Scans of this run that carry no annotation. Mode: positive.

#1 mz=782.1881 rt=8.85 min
162.9042: 8.8;
175.1330: 10.0;
190.9046: 13.0;
213.0186: 9.2;
224.0681: 9.2;
225.0405: 17.2;
225.1088: 15.5;
284.8256: 9.6;
290.8234: 9.2;
352.7993: 10.0;
357.0670: 23.0;
368.1400: 12.6;
400.7404: 9.2;
402.9985: 10.9;
521.8837: 10.0;
611.1440: 10.0;
745.1696: 9.2;
782.1817: 100.0

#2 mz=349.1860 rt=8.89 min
99.0810: 5.0;
196.0836: 5.0;
249.1134: 5.2;
347.1822: 9.8;
349.1816: 100.0

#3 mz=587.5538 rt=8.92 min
80.9473: 9.9;
89.0472: 7.1;
117.0898: 6.5;
137.1046: 8.2;
148.0487: 7.7;
200.8714: 6.0;
246.9408: 6.2;
251.0085: 6.2;
268.9789: 8.2;
283.2772: 7.1;
325.1209: 6.8;
393.9978: 8.5;
418.1001: 6.8;
419.0516: 7.1;
584.4729: 6.0;
585.0634: 11.4;
586.0522: 30.1;
587.5538: 100.0

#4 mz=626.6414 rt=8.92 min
190.9020: 5.4;
245.9339: 5.4;
310.9560: 5.6;
333.9407: 4.5;
394.9756: 4.3;
455.9831: 5.6;
476.9941: 5.6;
478.9942: 4.1;
541.0112: 10.8;
542.0252: 5.9;
622.0117: 5.0;
623.0297: 100.0;
624.0355: 37.9

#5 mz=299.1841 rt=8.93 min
115.0716: 4.5;
162.1479: 6.7;
162.9000: 4.0;
169.1138: 5.0;
189.1558: 5.2;
213.0119: 5.5;
232.8849: 5.0;
237.2408: 4.0;
244.2230: 8.5;
259.1293: 9.0;
282.2881: 5.2;
299.1813: 100.0

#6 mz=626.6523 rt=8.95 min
190.9029: 5.8;
228.9161: 4.2;
232.9223: 4.2;
243.9376: 6.8;
246.9177: 4.2;
247.9326: 7.6;
250.9114: 4.3;
267.9418: 6.5;
290.9391: 4.2;
391.9724: 5.3;
413.9701: 5.4;
414.9703: 4.2;
478.9920: 5.1;
541.0031: 12.3;
542.0090: 4.2;
623.0322: 100.0;
624.0352: 33.1;
625.0294: 5.2

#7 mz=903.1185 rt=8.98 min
204.0075: 8.4;
209.0805: 7.8;
217.1053: 7.4;
286.1329: 8.4;
293.0933: 7.4;
300.8966: 10.8;
342.7836: 8.1;
347.1476: 8.1;
473.7354: 7.1;
518.9514: 9.1;
522.3546: 8.1;
623.0245: 7.4;
836.8574: 8.8;
865.1072: 6.8;
894.0619: 10.5;
901.0684: 7.1;
901.6133: 8.4;
903.1305: 100.0

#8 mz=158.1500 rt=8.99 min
74.9369: 8.6;
90.9777: 30.3;
102.0919: 14.8;
115.9616: 11.9;
116.9727: 12.2;
117.9643: 8.6;
135.9710: 5.9;
144.0680: 5.3;
158.1539: 100.0

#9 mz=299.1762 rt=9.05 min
90.9752: 54.5;
140.0437: 97.0;
162.9986: 100.0;
165.0489: 84.8;
220.0810: 54.5;
233.9030: 78.8;
253.8808: 66.7;
281.1277: 60.6;
297.1675: 57.6

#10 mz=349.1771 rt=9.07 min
186.0905: 4.9;
303.1390: 4.5;
347.1864: 11.0;
349.1804: 100.0

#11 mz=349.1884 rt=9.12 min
184.8776: 20.0;
203.0554: 33.7;
300.8519: 33.7;
320.1752: 35.0;
337.2246: 23.7;
347.1721: 100.0

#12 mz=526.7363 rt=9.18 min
165.1629: 8.9;
184.8970: 7.6;
190.9001: 100.0;
191.0152: 6.9;
191.9052: 17.8;
192.0536: 6.2;
192.8973: 5.6;
208.9094: 16.8;
223.0818: 5.9;
228.9964: 5.9;
297.9953: 11.2;
311.1772: 10.9;
355.8467: 6.9;
387.2004: 5.9;
399.2445: 5.6

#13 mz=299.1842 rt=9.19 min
90.9724: 6.7;
136.0605: 7.7;
184.8890: 12.1;
185.8884: 7.7;
247.2573: 7.7;
253.1729: 6.1;
254.0927: 5.4;
267.9946: 7.0;
283.0500: 5.1;
283.1673: 8.3;
297.2369: 8.9;
299.1823: 100.0

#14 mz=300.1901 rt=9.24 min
129.9850: 48.9;
149.1336: 42.5;
173.0010: 46.8;
204.1430: 53.2;
236.9790: 36.2;
258.0359: 42.5;
298.1861: 34.0;
300.1885: 100.0

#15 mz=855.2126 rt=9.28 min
190.8959: 8.2;
190.9202: 9.8;
207.0708: 7.6;
218.0932: 10.4;
281.0479: 8.9;
300.0553: 10.4;
331.9954: 7.6;
347.0302: 7.6;
355.0681: 7.6;
356.0694: 29.4;
358.8244: 10.8;
374.0881: 10.4;
408.7588: 8.5;
415.7466: 9.5;
429.0890: 11.4;
440.7867: 8.2;
445.1112: 8.9;
855.2086: 100.0

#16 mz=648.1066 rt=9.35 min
80.9480: 9.6;
90.9757: 7.0;
108.0922: 9.3;
115.0864: 9.9;
123.0785: 11.3;
173.0809: 6.6;
184.8869: 6.6;
220.8442: 12.9;
253.0942: 8.6;
256.9598: 6.0;
291.2255: 7.0;
308.8031: 7.3;
421.0461: 7.3;
446.9995: 7.0;
544.1366: 6.6;
600.8829: 8.3;
642.9325: 7.6;
648.1090: 100.0

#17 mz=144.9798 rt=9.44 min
121.9648: 100.0;
123.9621: 10.6;
131.9566: 10.1;
144.9814: 31.1

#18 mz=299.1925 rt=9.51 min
115.9698: 71.9;
242.1467: 93.8;
252.8711: 78.1;
252.8990: 68.8;
253.1770: 100.0;
283.1669: 50.0;
297.2441: 84.4

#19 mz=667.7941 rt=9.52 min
167.0417: 10.9;
186.1195: 10.5;
190.8986: 10.9;
275.0499: 10.1;
282.8104: 10.1;
284.8165: 9.3;
333.2070: 14.0;
371.7373: 10.9;
417.0091: 10.5;
452.7259: 16.3;
461.1302: 10.5;
478.8610: 9.7;
604.4019: 9.3;
659.2178: 15.5;
664.9157: 9.3;
665.4822: 12.8;
666.0479: 9.7;
667.7873: 100.0

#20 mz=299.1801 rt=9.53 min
132.9860: 6.0;
160.1141: 5.2;
177.1115: 5.5;
185.8874: 4.5;
201.1279: 4.0;
253.1784: 10.2;
272.1012: 5.0;
283.1721: 10.2;
297.2542: 8.7;
299.1832: 100.0

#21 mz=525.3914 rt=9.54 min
158.9596: 4.5;
173.0704: 7.9;
176.9941: 5.4;
187.9530: 5.2;
188.9085: 22.0;
188.9637: 7.5;
190.9020: 100.0;
191.9012: 12.7;
206.9083: 5.7;
208.9136: 11.1;
361.9985: 4.5;
405.0220: 4.5;
420.8294: 4.8;
479.3369: 4.5;
488.9333: 5.0;
504.9491: 4.3;
522.5930: 8.8;
525.3876: 80.3

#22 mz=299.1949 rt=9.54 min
113.0913: 84.7;
199.1017: 80.8;
213.0878: 73.1;
219.0522: 80.8;
227.0995: 61.5;
238.1373: 100.0;
254.1866: 84.7;
283.0163: 76.9;
283.1032: 88.4;
297.1668: 73.1

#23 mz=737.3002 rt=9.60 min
80.9449: 5.8;
123.0392: 7.4;
145.1048: 9.5;
203.0676: 6.6;
261.1332: 5.6;
380.9909: 5.8;
399.1961: 6.6;
402.9682: 5.6;
457.2524: 11.4;
458.2596: 9.3;
567.3792: 6.3;
569.0564: 8.2;
569.3819: 100.0;
570.1507: 7.9;
570.3838: 50.0;
571.4019: 5.8;
573.0562: 6.9;
599.0143: 7.1

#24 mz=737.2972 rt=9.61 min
173.0813: 7.8;
208.1076: 5.9;
213.9717: 5.6;
234.8856: 5.9;
413.2062: 5.6;
443.3061: 6.6;
457.2588: 12.2;
458.2404: 6.1;
462.1957: 4.9;
526.9897: 6.1;
569.3196: 6.8;
569.3832: 100.0;
570.3875: 44.5;
571.3198: 6.4;
571.3815: 10.8;
573.7691: 5.4;
587.1043: 5.2;
735.0301: 6.4

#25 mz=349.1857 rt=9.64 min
122.9549: 2.8;
181.9521: 2.5;
182.9857: 2.6;
255.0826: 1.9;
333.1953: 1.7;
344.8956: 1.9;
347.1640: 2.6;
347.2084: 2.6;
349.1834: 100.0

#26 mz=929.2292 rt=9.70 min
173.0748: 11.1;
202.0950: 8.0;
209.1121: 8.7;
223.0615: 13.5;
269.8031: 9.7;
286.0035: 8.0;
299.0600: 8.7;
345.9533: 8.3;
355.0744: 11.8;
356.0676: 12.5;
361.0185: 9.7;
371.1000: 12.2;
372.0995: 16.0;
445.1284: 8.3;
592.9921: 13.2;
635.7710: 8.7;
862.0236: 9.0;
929.2269: 100.0

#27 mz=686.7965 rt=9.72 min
117.0895: 45.2;
129.9891: 45.2;
173.0787: 77.5;
189.0374: 56.5;
190.8999: 100.0;
267.1613: 37.1;
302.2005: 37.1;
307.0417: 37.1;
347.0229: 43.6;
351.1288: 37.1;
358.8136: 61.3;
359.2174: 56.5;
519.0050: 38.7;
523.0096: 51.6;
626.9794: 38.7;
640.9379: 45.2;
643.7883: 58.1;
665.8469: 40.3

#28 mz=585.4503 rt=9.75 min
80.9478: 35.3;
89.0612: 9.0;
137.0603: 10.0;
188.0881: 10.3;
191.9026: 12.7;
248.8591: 32.3;
288.8506: 7.3;
300.8054: 7.3;
315.1640: 7.3;
350.0552: 7.3;
350.8027: 8.7;
357.0185: 7.3;
362.9964: 7.7;
398.9048: 10.3;
419.1105: 7.7;
420.0337: 8.0;
558.0098: 9.7;
585.4502: 100.0

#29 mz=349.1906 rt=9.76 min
90.9737: 56.2;
146.0997: 59.4;
174.0903: 62.5;
181.9497: 75.0;
201.0813: 62.5;
204.0901: 100.0;
247.0440: 53.1;
283.1506: 65.6;
293.0001: 68.7;
303.1605: 53.1;
343.9872: 62.5;
347.1660: 59.4;
347.2585: 59.4

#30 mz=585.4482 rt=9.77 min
80.9460: 13.3;
90.9761: 5.1;
171.0445: 4.2;
173.0753: 3.4;
184.8896: 3.5;
190.8936: 5.5;
191.0264: 5.1;
241.1433: 4.3;
241.9887: 3.5;
248.8588: 8.7;
256.9794: 3.6;
359.1248: 3.6;
381.2594: 3.9;
453.0392: 3.8;
461.9542: 3.8;
503.0428: 5.2;
562.9523: 3.9;
585.4523: 100.0

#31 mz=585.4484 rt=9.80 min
80.9464: 11.5;
188.9877: 4.9;
190.9015: 3.8;
248.8227: 3.5;
248.8580: 7.2;
249.0741: 3.6;
251.0061: 4.3;
272.0227: 4.5;
283.2848: 3.5;
302.0404: 3.4;
403.1411: 4.6;
415.0262: 5.3;
417.2185: 5.0;
419.1547: 3.5;
439.2145: 4.5;
505.2776: 4.3;
529.3955: 8.3;
585.4486: 100.0

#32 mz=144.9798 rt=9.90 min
121.9647: 100.0;
123.9654: 9.3;
131.9609: 13.9;
144.9821: 20.8

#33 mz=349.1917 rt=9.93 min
202.0630: 92.9;
277.1663: 85.7;
286.9869: 89.3;
325.0251: 60.7;
347.1611: 100.0

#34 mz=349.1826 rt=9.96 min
97.0632: 2.7;
100.9930: 2.6;
107.9625: 3.9;
132.9855: 3.3;
223.1458: 2.6;
264.9886: 2.7;
280.8955: 2.2;
283.0081: 2.4;
283.1510: 2.3;
315.1995: 2.3;
347.1630: 11.4;
347.2219: 4.9;
349.1842: 100.0

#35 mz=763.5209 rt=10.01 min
101.0713: 100.0;
107.9595: 13.0;
202.9263: 9.0;
287.2169: 7.3;
301.1077: 7.7;
333.2840: 12.7;
349.2053: 7.3;
355.0584: 7.3;
407.0900: 9.7;
415.8268: 9.3;
431.3334: 9.0;
447.0772: 7.0;
570.0556: 7.0;
665.3046: 7.0;
686.2281: 7.7;
699.0361: 11.0;
706.4854: 7.0;
706.8284: 10.7

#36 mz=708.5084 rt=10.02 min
221.0711: 8.5;
307.1133: 8.5;
439.1970: 10.9;
495.2636: 24.5;
551.3327: 26.1;
552.3338: 14.1;
583.8644: 7.5;
607.3590: 9.6;
607.4454: 11.7;
608.3936: 12.0;
609.3963: 8.3;
663.4492: 34.1;
663.4941: 13.1;
664.4612: 17.1;
705.8176: 22.4;
706.1523: 69.0;
706.4841: 100.0;
706.8148: 43.2

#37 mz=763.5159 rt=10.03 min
101.0699: 100.0;
175.0117: 6.3;
254.9938: 6.0;
256.9151: 5.8;
322.9666: 9.2;
433.1992: 9.2;
440.1893: 6.0;
449.7924: 5.8;
486.9208: 5.8;
516.9344: 7.9;
533.4582: 7.9;
560.0601: 5.8;
661.6716: 7.3;
706.1478: 8.1;
706.4753: 10.7;
707.4128: 9.7;
723.0178: 8.1;
747.6508: 6.3

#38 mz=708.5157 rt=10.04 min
383.1443: 20.8;
439.2029: 36.3;
440.2022: 14.4;
495.2631: 14.7;
551.3296: 41.2;
607.4029: 15.0;
608.3964: 28.8;
609.3972: 15.6;
663.4492: 17.9;
664.4654: 17.3;
705.4677: 10.7;
705.5067: 10.1;
705.8159: 18.2;
706.1465: 91.9;
706.1987: 10.4;
706.4859: 100.0;
706.8162: 74.4;
708.5076: 23.1

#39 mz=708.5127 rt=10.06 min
327.0768: 21.3;
383.1477: 20.2;
439.2013: 9.8;
495.2635: 24.2;
551.3292: 32.4;
552.3315: 16.0;
553.3389: 9.0;
607.3865: 25.5;
663.4561: 71.5;
664.4558: 25.5;
665.5292: 9.8;
672.0247: 7.4;
705.7497: 9.0;
706.1475: 84.9;
706.2869: 9.6;
706.4875: 100.0;
706.8210: 66.5;
708.5152: 29.0

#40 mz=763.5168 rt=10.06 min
99.0866: 5.4;
101.0697: 100.0;
107.9727: 5.4;
117.9592: 6.2;
129.9826: 6.4;
188.9755: 5.2;
223.9971: 5.9;
225.0184: 5.7;
305.1565: 5.2;
382.9635: 4.9;
422.0108: 6.4;
589.3033: 5.7;
595.3026: 5.2;
599.0292: 10.1;
706.4908: 6.2;
706.8208: 12.6;
707.8119: 7.2;
760.6218: 8.5

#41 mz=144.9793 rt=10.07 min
116.9852: 4.1;
121.9649: 100.0;
123.9616: 10.7;
131.9581: 8.9;
144.9793: 17.5

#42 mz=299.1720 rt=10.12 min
161.9712: 76.2;
165.1134: 50.0;
185.8905: 47.6;
199.2099: 61.9;
204.8960: 59.5;
231.0566: 61.9;
253.1763: 100.0;
257.9190: 47.6

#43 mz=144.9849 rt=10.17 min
103.9530: 4.5;
104.9474: 5.5;
121.9645: 100.0;
122.9693: 4.1;
123.9643: 9.0;
131.9579: 13.6;
133.9747: 4.1;
144.9818: 24.9

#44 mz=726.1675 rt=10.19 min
173.1168: 11.5;
191.9012: 11.2;
301.0171: 8.9;
319.1681: 10.0;
487.7620: 11.9;
521.0000: 10.8;
590.9921: 11.9;
648.3258: 9.3;
667.8958: 12.6;
685.4396: 100.0;
686.4346: 73.6;
687.4179: 22.7;
706.8060: 10.0;
723.4185: 10.4;
723.8525: 8.9;
724.1202: 14.5;
724.5188: 11.5;
726.1767: 13.4

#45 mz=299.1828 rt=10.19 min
80.9476: 6.2;
116.9671: 4.6;
147.9951: 4.9;
160.9627: 4.3;
172.9738: 8.6;
213.1173: 6.2;
230.1109: 5.4;
240.1496: 4.6;
241.1633: 8.9;
253.1741: 10.8;
254.1844: 7.3;
258.1572: 6.5;
297.0933: 5.1;
299.1835: 100.0

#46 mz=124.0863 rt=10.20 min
83.0554: 0.5;
124.0857: 100.0

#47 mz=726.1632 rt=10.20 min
193.0824: 11.5;
296.9885: 25.1;
311.0703: 12.6;
352.8923: 17.3;
432.9945: 14.1;
474.2462: 13.1;
557.9242: 16.7;
588.9620: 12.0;
590.9832: 14.1;
618.2916: 21.5;
636.0186: 18.3;
663.4632: 12.6;
685.4443: 95.3;
686.4430: 46.1;
687.4486: 29.8;
724.3174: 15.2;
724.5169: 22.5;
726.1632: 100.0

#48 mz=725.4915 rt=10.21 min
103.0098: 7.4;
129.9866: 8.0;
216.0889: 8.9;
330.8510: 8.0;
339.8762: 7.4;
496.3240: 8.9;
525.0657: 7.4;
525.8402: 8.3;
604.4051: 8.9;
607.4152: 11.5;
630.1086: 8.9;
659.2256: 11.5;
685.4354: 77.9;
686.4406: 59.5;
687.4330: 9.8;
721.5930: 8.3;
722.0118: 8.0;
725.4896: 100.0

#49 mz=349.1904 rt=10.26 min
85.1028: 75.0;
234.9657: 65.6;
326.8963: 75.0;
347.0312: 62.5;
347.1672: 100.0;
347.2171: 56.2

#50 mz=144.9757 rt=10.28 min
118.9671: 4.0;
121.9644: 100.0;
122.9672: 10.4;
123.9624: 8.5;
131.9430: 5.8;
131.9599: 17.0;
132.9625: 5.1;
135.0123: 4.5

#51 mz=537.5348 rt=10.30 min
184.8875: 4.5;
202.8988: 4.3;
254.9501: 5.7;
265.0566: 6.3;
281.2966: 23.6;
282.2803: 100.0;
283.2798: 18.5;
283.3122: 4.5;
291.7893: 4.8;
298.3198: 5.7;
299.3102: 15.1;
300.3071: 4.5;
318.6583: 4.8;
336.8023: 10.1;
453.7823: 11.0;
489.8163: 9.6;
535.3275: 5.8;
537.5388: 56.3

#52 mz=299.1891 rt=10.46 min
90.9735: 19.9;
115.9635: 8.7;
133.0839: 6.1;
176.0344: 7.7;
184.0823: 7.1;
184.8832: 5.5;
185.8897: 6.4;
230.9839: 9.3;
235.1625: 6.1;
236.0650: 8.0;
241.0488: 8.7;
251.9255: 7.7;
253.1705: 9.3;
255.0519: 5.5;
259.0248: 5.1;
261.8956: 7.1;
299.1852: 100.0

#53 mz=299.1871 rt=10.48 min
85.9960: 5.8;
89.0600: 5.6;
90.9623: 6.9;
129.9892: 4.1;
162.0485: 11.2;
166.9598: 5.2;
184.8859: 4.7;
231.0842: 4.3;
240.1491: 8.2;
243.8866: 5.2;
252.8710: 5.6;
257.1060: 3.9;
274.9193: 8.2;
299.1828: 100.0

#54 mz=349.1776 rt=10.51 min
179.9982: 41.3;
192.0739: 63.0;
279.0454: 36.9;
279.1139: 34.8;
291.0233: 52.2;
332.2137: 45.6;
346.8629: 45.6;
347.1642: 100.0;
347.2154: 41.3
